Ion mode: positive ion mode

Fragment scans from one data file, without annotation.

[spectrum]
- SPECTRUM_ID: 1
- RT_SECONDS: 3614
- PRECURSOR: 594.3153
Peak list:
• m_z:594.3153 I:100
